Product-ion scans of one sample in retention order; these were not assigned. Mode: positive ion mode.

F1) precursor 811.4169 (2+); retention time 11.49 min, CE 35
mz 666.2073 intens 13
mz 680.2281 intens 51
mz 680.9932 intens 17
mz 722.8284 intens 11
mz 728.1885 intens 7
mz 736.4196 intens 27
mz 737.0247 intens 100
mz 788.5375 intens 27
mz 793.5585 intens 9
mz 1066.4824 intens 8
mz 1164.5272 intens 8
mz 1165.5178 intens 22
mz 1166.5276 intens 8
mz 1222.5012 intens 9

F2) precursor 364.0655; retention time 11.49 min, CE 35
mz 134.9876 intens 3
mz 152.0752 intens 100

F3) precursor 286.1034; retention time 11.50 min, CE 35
mz 86.0954 intens 4
mz 123.0857 intens 6
mz 124.1166 intens 100
mz 147.0998 intens 3
mz 155.1121 intens 4
mz 175.1118 intens 3
mz 190.2429 intens 3
mz 197.1334 intens 7
mz 224.0300 intens 3
mz 226.1748 intens 4
mz 240.0956 intens 11
mz 241.9709 intens 5
mz 268.1935 intens 14
mz 278.0724 intens 4

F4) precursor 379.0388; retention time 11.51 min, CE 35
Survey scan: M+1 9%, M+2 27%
mz 310.0446 intens 35
mz 310.9916 intens 100

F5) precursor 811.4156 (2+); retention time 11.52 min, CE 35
mz 666.2388 intens 16
mz 680.2235 intens 48
mz 680.9766 intens 15
mz 722.9969 intens 16
mz 728.0674 intens 8
mz 736.7761 intens 100
mz 737.4693 intens 35
mz 788.5162 intens 22
mz 793.8784 intens 7
mz 1065.4039 intens 5
mz 1066.3466 intens 7
mz 1164.4690 intens 9
mz 1165.4933 intens 23
mz 1222.5413 intens 8

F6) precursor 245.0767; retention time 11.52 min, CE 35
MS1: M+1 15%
mz 74.0457 intens 4
mz 113.0277 intens 100
mz 116.0629 intens 20
mz 130.0090 intens 19
mz 169.9668 intens 7
mz 182.0991 intens 15
mz 199.0017 intens 3
mz 216.1136 intens 3
mz 226.9916 intens 12
mz 228.1015 intens 9

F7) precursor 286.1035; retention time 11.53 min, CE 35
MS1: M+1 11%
mz 86.1086 intens 2
mz 124.1074 intens 100
mz 147.1403 intens 3
mz 197.1702 intens 4
mz 240.0990 intens 8
mz 241.7451 intens 5
mz 244.1282 intens 2
mz 258.1611 intens 3
mz 267.9728 intens 8
mz 277.3332 intens 15
mz 279.7758 intens 4

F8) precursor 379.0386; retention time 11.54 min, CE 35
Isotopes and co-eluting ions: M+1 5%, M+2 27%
mz 309.9867 intens 32
mz 310.9692 intens 100

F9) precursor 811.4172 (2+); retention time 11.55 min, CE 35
mz 666.1711 intens 11
mz 680.2034 intens 52
mz 680.9699 intens 18
mz 722.9937 intens 20
mz 728.0442 intens 6
mz 736.7467 intens 100
mz 737.5020 intens 38
mz 788.5042 intens 27
mz 793.8027 intens 12
mz 1066.4655 intens 9
mz 1164.4958 intens 9
mz 1165.5659 intens 17
mz 1166.5093 intens 6
mz 1222.6116 intens 8

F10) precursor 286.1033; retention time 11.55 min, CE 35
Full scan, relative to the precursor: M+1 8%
mz 86.0946 intens 3
mz 124.0237 intens 100
mz 174.0544 intens 2
mz 240.2723 intens 7
mz 242.1614 intens 6
mz 252.8214 intens 3
mz 267.9979 intens 10
mz 268.8793 intens 2
mz 277.1394 intens 27
mz 281.2794 intens 2

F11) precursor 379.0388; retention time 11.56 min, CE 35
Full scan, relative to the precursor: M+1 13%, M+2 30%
mz 309.9622 intens 31
mz 310.9681 intens 100

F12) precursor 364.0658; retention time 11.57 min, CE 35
mz 135.1705 intens 9
mz 214.0852 intens 8
mz 217.1623 intens 100
mz 225.8913 intens 4
mz 232.1248 intens 5
mz 237.2966 intens 4
mz 271.1028 intens 4
mz 320.0770 intens 9
mz 326.2913 intens 8
mz 327.1158 intens 14
mz 346.0564 intens 29
mz 347.1986 intens 4
mz 349.2134 intens 8
mz 354.9758 intens 10

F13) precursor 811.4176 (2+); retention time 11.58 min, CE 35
mz 666.4805 intens 11
mz 680.2241 intens 49
mz 680.9999 intens 15
mz 722.7933 intens 12
mz 728.0541 intens 6
mz 736.7411 intens 100
mz 737.4743 intens 33
mz 788.5288 intens 19
mz 793.2880 intens 4
mz 793.9929 intens 9
mz 1066.4833 intens 7
mz 1164.6218 intens 8
mz 1165.5210 intens 20
mz 1222.5508 intens 10

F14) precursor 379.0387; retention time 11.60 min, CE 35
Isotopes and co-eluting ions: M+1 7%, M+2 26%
mz 309.9299 intens 27
mz 310.9510 intens 100

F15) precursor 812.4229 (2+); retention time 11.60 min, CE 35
mz 666.5107 intens 10
mz 667.4050 intens 7
mz 680.5292 intens 42
mz 681.4118 intens 41
mz 723.1096 intens 8
mz 723.9899 intens 15
mz 736.9947 intens 49
mz 737.9312 intens 100
mz 789.5804 intens 20
mz 794.6624 intens 18
mz 1165.5110 intens 10
mz 1166.4351 intens 10
mz 1167.4697 intens 12
mz 1224.5579 intens 7

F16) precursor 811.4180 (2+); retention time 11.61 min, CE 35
mz 666.2151 intens 13
mz 680.1896 intens 44
mz 680.9858 intens 21
mz 722.7661 intens 14
mz 728.0762 intens 7
mz 736.7764 intens 100
mz 737.5750 intens 36
mz 788.5814 intens 22
mz 793.3647 intens 8
mz 793.9771 intens 10
mz 1164.4824 intens 7
mz 1165.5117 intens 18
mz 1166.5140 intens 7
mz 1222.5864 intens 10

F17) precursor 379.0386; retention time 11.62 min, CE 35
mz 310.0352 intens 40
mz 310.9660 intens 100

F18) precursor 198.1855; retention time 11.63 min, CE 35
mz 83.1175 intens 100
mz 86.1221 intens 28
mz 100.0731 intens 34
mz 109.1470 intens 17
mz 111.1513 intens 34
mz 114.1234 intens 25
mz 123.1611 intens 10
mz 128.1501 intens 35
mz 138.1294 intens 6
mz 154.0255 intens 9
mz 163.1099 intens 19
mz 180.0563 intens 78
mz 181.2106 intens 8
mz 188.7894 intens 16

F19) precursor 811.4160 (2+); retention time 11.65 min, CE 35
mz 666.1780 intens 15
mz 666.9380 intens 5
mz 680.2659 intens 48
mz 680.9784 intens 14
mz 722.9259 intens 17
mz 736.7750 intens 100
mz 737.4625 intens 35
mz 788.5273 intens 20
mz 793.6242 intens 9
mz 1066.4912 intens 7
mz 1164.5406 intens 8
mz 1165.5500 intens 19
mz 1166.5574 intens 6
mz 1222.5183 intens 8

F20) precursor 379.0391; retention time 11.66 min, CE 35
mz 309.9164 intens 30
mz 310.9136 intens 100

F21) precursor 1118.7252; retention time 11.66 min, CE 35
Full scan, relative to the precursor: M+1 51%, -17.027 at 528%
mz 485.6200 intens 95
mz 874.3876 intens 100

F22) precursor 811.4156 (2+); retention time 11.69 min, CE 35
mz 666.2086 intens 8
mz 679.8217 intens 8
mz 680.5068 intens 46
mz 722.9254 intens 12
mz 728.0072 intens 4
mz 736.8934 intens 100
mz 737.9294 intens 5
mz 788.5222 intens 17
mz 793.5467 intens 6
mz 1065.4236 intens 5
mz 1066.4147 intens 5
mz 1164.5632 intens 6
mz 1165.5405 intens 16
mz 1222.5020 intens 6

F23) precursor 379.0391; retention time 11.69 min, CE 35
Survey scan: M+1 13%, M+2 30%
mz 309.9949 intens 31
mz 310.9683 intens 100

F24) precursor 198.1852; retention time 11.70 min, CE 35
mz 67.0360 intens 24
mz 69.0363 intens 43
mz 81.0706 intens 66
mz 83.0902 intens 100
mz 85.0870 intens 9
mz 86.0738 intens 26
mz 93.0701 intens 40
mz 110.0839 intens 10
mz 123.1478 intens 4
mz 124.1634 intens 11
mz 125.0712 intens 24
mz 139.1837 intens 13
mz 180.0878 intens 67
mz 181.1887 intens 10

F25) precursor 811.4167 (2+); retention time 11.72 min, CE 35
mz 666.2537 intens 14
mz 667.1436 intens 5
mz 680.2235 intens 44
mz 681.0113 intens 15
mz 722.7793 intens 8
mz 736.7676 intens 100
mz 737.4927 intens 28
mz 788.5197 intens 23
mz 793.9070 intens 9
mz 1066.4591 intens 8
mz 1164.4731 intens 9
mz 1165.5220 intens 18
mz 1166.6108 intens 5
mz 1222.5596 intens 9

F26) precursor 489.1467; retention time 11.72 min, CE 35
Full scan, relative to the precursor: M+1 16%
mz 244.9212 intens 100
mz 267.1409 intens 17
mz 309.0690 intens 7
mz 327.1936 intens 12
mz 368.7976 intens 9
mz 377.0146 intens 8
mz 381.3642 intens 10
mz 398.9561 intens 11
mz 413.2253 intens 10
mz 430.3602 intens 8
mz 432.1826 intens 16
mz 453.1494 intens 9
mz 461.2412 intens 10
mz 471.1503 intens 29

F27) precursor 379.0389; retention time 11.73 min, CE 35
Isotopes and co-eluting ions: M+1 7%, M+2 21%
mz 309.9844 intens 30
mz 310.9777 intens 100

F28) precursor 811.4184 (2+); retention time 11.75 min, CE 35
mz 666.3498 intens 12
mz 680.2331 intens 43
mz 680.9723 intens 14
mz 722.5377 intens 6
mz 723.1478 intens 11
mz 736.9153 intens 100
mz 788.3672 intens 14
mz 789.0424 intens 6
mz 793.5787 intens 8
mz 1066.4656 intens 5
mz 1164.5505 intens 6
mz 1165.5227 intens 15
mz 1166.5491 intens 6
mz 1222.5109 intens 7

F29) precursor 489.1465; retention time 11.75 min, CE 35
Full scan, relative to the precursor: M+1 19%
mz 245.0130 intens 100
mz 327.1696 intens 24
mz 339.1900 intens 13
mz 342.2756 intens 27
mz 356.8999 intens 19
mz 358.7568 intens 12
mz 368.9806 intens 12
mz 398.9389 intens 25
mz 452.3560 intens 19
mz 461.2861 intens 13
mz 471.0954 intens 73
mz 472.7154 intens 48
mz 479.8463 intens 12
mz 481.0090 intens 12

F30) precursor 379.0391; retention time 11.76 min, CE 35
mz 309.9641 intens 29
mz 310.9637 intens 100

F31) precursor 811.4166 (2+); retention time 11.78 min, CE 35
mz 666.2458 intens 10
mz 679.8019 intens 8
mz 680.4614 intens 48
mz 722.8597 intens 11
mz 728.0787 intens 6
mz 736.9136 intens 100
mz 788.2654 intens 14
mz 789.0509 intens 8
mz 793.7095 intens 9
mz 1066.4703 intens 8
mz 1164.6155 intens 7
mz 1165.5137 intens 16
mz 1166.5303 intens 4
mz 1222.4784 intens 7

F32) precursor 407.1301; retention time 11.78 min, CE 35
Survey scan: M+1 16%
mz 212.1270 intens 14
mz 227.0904 intens 100
mz 236.1828 intens 14
mz 243.2920 intens 12
mz 245.1844 intens 25
mz 261.2933 intens 17
mz 267.9272 intens 23
mz 313.8551 intens 38
mz 332.1832 intens 12
mz 360.3204 intens 30
mz 384.2744 intens 47
mz 389.3397 intens 32
mz 398.1788 intens 39
mz 398.8920 intens 14

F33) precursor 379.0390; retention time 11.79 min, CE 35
mz 309.9774 intens 31
mz 310.9998 intens 100

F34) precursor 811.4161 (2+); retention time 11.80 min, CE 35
mz 666.1990 intens 15
mz 680.2330 intens 52
mz 680.8979 intens 16
mz 722.8091 intens 13
mz 723.4682 intens 8
mz 728.0617 intens 8
mz 736.7505 intens 100
mz 737.4810 intens 39
mz 788.6645 intens 28
mz 793.3702 intens 6
mz 794.0998 intens 8
mz 1164.5349 intens 10
mz 1165.5525 intens 20
mz 1222.5593 intens 9

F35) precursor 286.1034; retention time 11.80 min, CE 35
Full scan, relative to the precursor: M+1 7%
mz 86.1193 intens 17
mz 147.1432 intens 14
mz 165.0466 intens 11
mz 170.1305 intens 15
mz 174.2229 intens 14
mz 212.2366 intens 10
mz 225.1515 intens 23
mz 240.2635 intens 100
mz 242.0994 intens 28
mz 243.2874 intens 19
mz 244.9047 intens 16
mz 250.1267 intens 14
mz 268.2302 intens 78
mz 277.2113 intens 15

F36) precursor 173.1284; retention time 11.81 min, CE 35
mz 113.1265 intens 8
mz 127.1132 intens 29
mz 129.0492 intens 7
mz 131.0644 intens 20
mz 132.0966 intens 55
mz 143.1019 intens 46
mz 144.1142 intens 6
mz 151.9825 intens 17
mz 153.0151 intens 37
mz 155.0344 intens 100
mz 155.8880 intens 18
mz 161.0058 intens 10
mz 161.9053 intens 5
mz 164.0645 intens 48

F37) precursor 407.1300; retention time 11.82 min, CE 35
mz 227.2436 intens 47
mz 245.1173 intens 100
mz 279.1017 intens 9
mz 309.2608 intens 25
mz 325.9527 intens 12
mz 326.7111 intens 9
mz 345.1218 intens 13
mz 350.2853 intens 14
mz 361.0450 intens 22
mz 363.1732 intens 13
mz 373.0442 intens 11
mz 378.2823 intens 19
mz 383.0294 intens 9
mz 389.0588 intens 23

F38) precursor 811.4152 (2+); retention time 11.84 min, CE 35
mz 666.2130 intens 13
mz 680.2453 intens 43
mz 681.0109 intens 14
mz 722.7827 intens 10
mz 736.3560 intens 10
mz 737.0340 intens 100
mz 788.4788 intens 19
mz 794.1353 intens 8
mz 1065.5571 intens 5
mz 1066.4851 intens 6
mz 1164.4659 intens 7
mz 1165.5466 intens 15
mz 1166.5289 intens 6
mz 1222.5443 intens 7

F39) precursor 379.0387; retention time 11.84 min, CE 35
mz 309.9901 intens 32
mz 310.9858 intens 100

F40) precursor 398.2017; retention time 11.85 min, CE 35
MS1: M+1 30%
mz 132.1746 intens 100
mz 188.1465 intens 9
mz 236.1892 intens 24
mz 237.2323 intens 22
mz 251.1331 intens 51
mz 265.2441 intens 16
mz 308.2565 intens 9
mz 337.2425 intens 11
mz 348.7794 intens 37
mz 362.3120 intens 8
mz 366.3283 intens 85
mz 380.0074 intens 67
mz 381.1399 intens 14
mz 388.8955 intens 9

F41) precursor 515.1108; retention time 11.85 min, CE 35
mz 208.0146 intens 3
mz 293.0485 intens 2
mz 298.1460 intens 2
mz 386.0367 intens 100
mz 440.0789 intens 18
mz 497.1024 intens 2

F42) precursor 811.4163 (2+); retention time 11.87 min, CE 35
mz 666.4744 intens 13
mz 679.8591 intens 11
mz 680.5256 intens 44
mz 722.7694 intens 15
mz 736.3063 intens 12
mz 736.9855 intens 100
mz 788.3096 intens 14
mz 788.9899 intens 7
mz 793.6123 intens 10
mz 1066.4547 intens 7
mz 1164.4462 intens 6
mz 1165.5258 intens 17
mz 1166.5112 intens 5
mz 1222.5957 intens 7

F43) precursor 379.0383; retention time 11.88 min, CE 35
mz 309.9980 intens 32
mz 310.9855 intens 100

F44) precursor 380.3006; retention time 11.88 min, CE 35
mz 249.0647 intens 6
mz 311.9467 intens 100

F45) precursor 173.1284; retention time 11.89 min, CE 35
mz 57.0805 intens 4
mz 79.0588 intens 4
mz 90.0614 intens 6
mz 99.0072 intens 10
mz 100.0302 intens 4
mz 117.0841 intens 4
mz 129.0917 intens 12
mz 132.1098 intens 75
mz 137.1696 intens 5
mz 143.1392 intens 62
mz 145.1619 intens 35
mz 155.0979 intens 100
mz 155.9430 intens 11
mz 164.1873 intens 48

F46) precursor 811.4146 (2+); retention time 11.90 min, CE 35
mz 666.5956 intens 13
mz 680.2687 intens 51
mz 681.0599 intens 11
mz 723.1580 intens 13
mz 736.7733 intens 100
mz 737.4557 intens 27
mz 788.5682 intens 24
mz 793.9685 intens 8
mz 1066.5137 intens 7
mz 1164.5974 intens 9
mz 1165.5583 intens 16
mz 1166.5023 intens 6
mz 1221.5063 intens 5
mz 1222.5291 intens 8

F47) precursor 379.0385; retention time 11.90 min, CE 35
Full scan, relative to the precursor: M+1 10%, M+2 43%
mz 309.9330 intens 33
mz 310.9346 intens 100

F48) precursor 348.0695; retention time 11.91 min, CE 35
mz 119.1618 intens 6
mz 136.0660 intens 100
mz 330.0817 intens 18

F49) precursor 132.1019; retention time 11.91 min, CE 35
mz 86.1082 intens 100

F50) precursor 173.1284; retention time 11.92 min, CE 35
mz 98.9930 intens 9
mz 110.8482 intens 6
mz 127.1171 intens 21
mz 128.1540 intens 13
mz 129.1631 intens 18
mz 132.1378 intens 41
mz 137.1131 intens 12
mz 143.0717 intens 33
mz 144.1904 intens 5
mz 145.1804 intens 49
mz 155.0780 intens 100
mz 156.1640 intens 16
mz 161.1082 intens 10
mz 164.0949 intens 50

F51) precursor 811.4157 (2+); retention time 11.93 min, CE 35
mz 666.1832 intens 14
mz 679.8655 intens 14
mz 680.5057 intens 53
mz 722.7719 intens 14
mz 723.4783 intens 8
mz 736.7613 intens 100
mz 737.4653 intens 34
mz 788.5057 intens 24
mz 793.6362 intens 11
mz 1066.4888 intens 9
mz 1164.5095 intens 9
mz 1165.5471 intens 21
mz 1166.4954 intens 6
mz 1222.5430 intens 8

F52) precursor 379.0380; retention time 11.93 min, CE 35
mz 310.0064 intens 32
mz 310.9796 intens 100

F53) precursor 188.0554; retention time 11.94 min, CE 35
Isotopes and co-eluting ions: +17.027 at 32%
mz 170.0446 intens 100

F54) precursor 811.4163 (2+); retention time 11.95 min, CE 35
mz 666.2485 intens 15
mz 666.9496 intens 4
mz 680.2602 intens 54
mz 680.9725 intens 15
mz 723.0533 intens 17
mz 736.7898 intens 100
mz 737.4810 intens 33
mz 788.4932 intens 22
mz 793.6105 intens 11
mz 1066.4490 intens 6
mz 1164.4575 intens 9
mz 1165.5127 intens 19
mz 1166.4607 intens 6
mz 1222.6023 intens 8

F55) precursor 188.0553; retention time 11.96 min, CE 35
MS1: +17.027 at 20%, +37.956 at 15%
mz 170.0204 intens 100

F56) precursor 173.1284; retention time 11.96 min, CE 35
mz 59.0863 intens 5
mz 98.9735 intens 5
mz 113.1301 intens 9
mz 126.0629 intens 4
mz 127.1314 intens 16
mz 128.9878 intens 4
mz 131.0916 intens 24
mz 132.0943 intens 72
mz 143.0842 intens 10
mz 145.1557 intens 41
mz 152.1059 intens 27
mz 155.0359 intens 100
mz 156.1427 intens 24
mz 164.0405 intens 33

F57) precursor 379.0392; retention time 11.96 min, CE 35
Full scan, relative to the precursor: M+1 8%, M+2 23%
mz 310.0022 intens 31
mz 310.9921 intens 100

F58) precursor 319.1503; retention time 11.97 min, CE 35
mz 132.1535 intens 78
mz 138.1620 intens 27
mz 139.1705 intens 27
mz 148.1185 intens 3
mz 156.0790 intens 60
mz 157.0612 intens 100
mz 185.1170 intens 13
mz 188.0495 intens 4
mz 198.0753 intens 3
mz 257.0143 intens 3
mz 273.1461 intens 11
mz 301.1072 intens 19
mz 310.1305 intens 4
mz 312.9040 intens 3

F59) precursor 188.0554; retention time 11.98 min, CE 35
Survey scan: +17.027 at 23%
mz 170.0303 intens 100

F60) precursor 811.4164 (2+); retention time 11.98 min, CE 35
mz 666.2429 intens 14
mz 680.2082 intens 52
mz 681.0021 intens 18
mz 723.0209 intens 18
mz 728.1334 intens 7
mz 736.7678 intens 100
mz 737.4580 intens 26
mz 788.4709 intens 23
mz 793.6992 intens 12
mz 1066.4949 intens 6
mz 1164.5355 intens 10
mz 1165.5601 intens 20
mz 1166.5427 intens 5
mz 1222.5470 intens 9

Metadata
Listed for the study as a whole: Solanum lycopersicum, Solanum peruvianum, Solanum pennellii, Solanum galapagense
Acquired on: LTQ-FT (Thermo Fisher Scientific)
This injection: cultivar: LA1408; organism: Solanum galapagense; tissue: fruit
Dataset: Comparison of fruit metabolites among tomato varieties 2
